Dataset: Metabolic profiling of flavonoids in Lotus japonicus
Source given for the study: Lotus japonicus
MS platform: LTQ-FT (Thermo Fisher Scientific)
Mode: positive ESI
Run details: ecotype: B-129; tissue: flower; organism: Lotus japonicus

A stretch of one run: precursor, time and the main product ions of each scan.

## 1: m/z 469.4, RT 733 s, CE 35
219.1: 38
220.1: 13
235.3: 100
314.2: 24
336.2: 16
351.0: 20
364.9: 16
368.1: 18
369.0: 13
372.2: 17
373.3: 15
374.3: 17
381.9: 16
413.1: 16
423.1: 30
423.9: 26
425.1: 16
426.1: 16
427.1: 18
428.0: 12
429.1: 18
433.0: 15
434.0: 13
448.9: 16
450.0: 47
451.0: 42
451.9: 18
452.8: 13

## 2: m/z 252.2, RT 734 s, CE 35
175.1: 6
207.0: 100
208.1: 8

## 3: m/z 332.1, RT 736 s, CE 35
152.1: 8
170.1: 16
314.2: 100
315.2: 16

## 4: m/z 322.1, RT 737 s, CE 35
158.0: 6
176.0: 11
193.1: 100
194.2: 7
233.2: 5
304.2: 7

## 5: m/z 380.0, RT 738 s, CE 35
219.1: 13
309.9: 15
310.9: 44
311.9: 100
312.9: 12

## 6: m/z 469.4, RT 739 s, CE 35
188.1: 32
219.2: 20
235.2: 100
299.4: 17
314.1: 65
319.8: 16
321.0: 15
322.5: 20
335.6: 25
336.9: 29
338.1: 23
369.3: 35
373.1: 23
379.4: 45
383.9: 14
387.8: 19
411.3: 15
421.8: 32
423.0: 45
424.0: 39
425.1: 19
427.1: 25
427.8: 26
429.5: 15
449.9: 70
450.9: 30
452.0: 43
458.4: 21

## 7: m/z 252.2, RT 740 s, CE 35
173.1: 5
175.0: 7
197.1: 4
207.0: 100
208.0: 9
209.9: 5
211.0: 5
243.2: 5

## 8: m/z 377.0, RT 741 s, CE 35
307.9: 100
309.1: 18
309.9: 87

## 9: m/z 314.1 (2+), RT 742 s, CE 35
130.0: 86
131.2: 8
240.7: 20
249.6: 64
250.7: 11
269.1: 10
273.4: 8
274.3: 6
276.5: 14
277.3: 7
278.9: 4
282.7: 33
296.1: 7
297.0: 5
305.6: 79
306.7: 6
369.1: 100
370.1: 13
371.1: 9
409.0: 5
498.1: 64
499.1: 14
500.2: 7
538.1: 7
552.3: 6

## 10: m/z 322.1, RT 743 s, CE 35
158.1: 6
176.0: 12
193.1: 100
194.1: 8
233.1: 5
304.1: 6

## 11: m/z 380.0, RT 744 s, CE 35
219.2: 7
310.0: 22
311.0: 41
312.0: 100
313.0: 12

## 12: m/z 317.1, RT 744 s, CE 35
170.0: 100

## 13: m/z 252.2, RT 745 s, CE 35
174.0: 4
175.1: 6
179.1: 8
181.1: 4
207.0: 100
208.1: 10
210.0: 46
211.1: 4
212.0: 24

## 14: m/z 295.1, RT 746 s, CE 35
148.0: 25
249.0: 100
250.1: 15

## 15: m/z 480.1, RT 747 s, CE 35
333.0: 100

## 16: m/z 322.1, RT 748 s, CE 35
158.1: 6
176.1: 12
193.1: 100
194.2: 9
233.2: 4
304.2: 8

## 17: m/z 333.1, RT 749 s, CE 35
170.1: 6
185.4: 7
186.0: 59
260.9: 100
262.0: 8
314.9: 85
316.1: 8

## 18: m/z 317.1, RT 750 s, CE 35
170.0: 100

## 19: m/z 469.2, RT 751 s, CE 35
219.1: 9
289.1: 5
306.2: 5
307.2: 5
314.1: 20
319.0: 30
320.1: 41
321.0: 57
322.1: 40
322.9: 7
333.1: 6
334.0: 7
335.0: 8
337.1: 14
352.4: 5
363.3: 14
364.0: 24
365.0: 6
394.8: 8
396.0: 29
397.1: 5
398.0: 10
423.5: 10
426.0: 5
432.1: 7
449.9: 100
451.1: 22
452.1: 16

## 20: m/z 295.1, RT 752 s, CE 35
148.0: 100
249.0: 25

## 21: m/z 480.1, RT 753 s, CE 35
333.0: 100

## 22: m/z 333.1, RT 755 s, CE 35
170.1: 4
186.1: 100
260.9: 98
261.9: 5
314.4: 9
315.0: 69
316.0: 6

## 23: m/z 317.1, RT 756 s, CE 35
170.0: 100

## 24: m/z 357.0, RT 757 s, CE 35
285.0: 45
338.8: 100
339.9: 6

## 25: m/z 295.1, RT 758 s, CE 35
148.0: 100
249.0: 24

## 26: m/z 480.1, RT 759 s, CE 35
333.0: 100
333.9: 5

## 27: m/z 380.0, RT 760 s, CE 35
219.1: 9
310.0: 16
311.0: 45
312.0: 100
313.0: 13

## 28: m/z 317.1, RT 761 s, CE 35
170.1: 100

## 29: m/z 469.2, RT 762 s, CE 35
219.1: 26
221.1: 7
306.2: 12
314.2: 4
318.9: 15
320.1: 7
321.0: 49
322.1: 47
338.3: 5
339.1: 4
353.2: 4
363.0: 15
364.1: 17
365.1: 5
377.0: 4
395.9: 39
397.1: 12
409.9: 5
449.2: 14
449.9: 100
450.9: 25
451.9: 14

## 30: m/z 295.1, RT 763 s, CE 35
148.0: 100
249.0: 36
250.0: 5

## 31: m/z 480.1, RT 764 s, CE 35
332.9: 100

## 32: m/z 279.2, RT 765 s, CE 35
86.1: 6
130.0: 5
132.1: 80
148.0: 100

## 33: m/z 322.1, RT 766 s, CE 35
158.1: 5
176.1: 11
193.0: 100
194.0: 9
195.1: 6
304.2: 6

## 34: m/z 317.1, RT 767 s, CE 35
170.0: 100

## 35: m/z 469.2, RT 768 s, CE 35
156.2: 7
219.1: 7
221.1: 8
251.1: 4
289.1: 4
319.1: 21
320.1: 21
321.0: 56
322.1: 48
323.1: 7
335.1: 4
362.6: 8
364.1: 6
371.1: 6
388.1: 6
396.0: 43
397.0: 7
410.0: 5
449.8: 100
451.0: 19
452.0: 19

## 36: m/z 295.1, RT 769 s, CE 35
148.0: 100

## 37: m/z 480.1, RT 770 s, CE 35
333.0: 100

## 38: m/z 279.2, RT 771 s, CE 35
86.1: 5
130.1: 4
132.1: 83
148.0: 100

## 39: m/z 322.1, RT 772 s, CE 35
158.0: 5
176.0: 12
193.1: 100
194.1: 10
195.1: 5
304.2: 6

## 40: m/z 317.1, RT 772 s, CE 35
170.0: 100

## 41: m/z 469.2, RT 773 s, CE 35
156.1: 4
175.2: 4
221.2: 15
289.1: 5
318.9: 11
319.9: 7
321.0: 30
322.0: 11
362.9: 10
363.9: 7
396.0: 37
397.1: 7
449.9: 100
451.0: 20
452.1: 12

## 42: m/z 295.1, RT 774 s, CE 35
148.0: 100
249.0: 7

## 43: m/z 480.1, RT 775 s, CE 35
332.9: 100

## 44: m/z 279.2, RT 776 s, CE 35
86.0: 5
132.1: 80
148.0: 100

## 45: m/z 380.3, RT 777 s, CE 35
173.0: 4
249.1: 97
250.1: 7
310.0: 14
311.0: 44
312.0: 100
313.0: 16

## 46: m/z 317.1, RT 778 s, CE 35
170.0: 100

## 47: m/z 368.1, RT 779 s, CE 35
221.1: 100

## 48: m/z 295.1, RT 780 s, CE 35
132.1: 5
148.0: 70
249.0: 100
250.0: 14

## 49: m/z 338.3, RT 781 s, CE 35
132.1: 100
133.0: 5
192.1: 5
207.1: 72
208.3: 5

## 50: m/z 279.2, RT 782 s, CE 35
86.1: 5
132.1: 81
148.1: 100

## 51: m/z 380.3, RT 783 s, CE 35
173.0: 4
249.0: 100
310.9: 11
311.9: 23
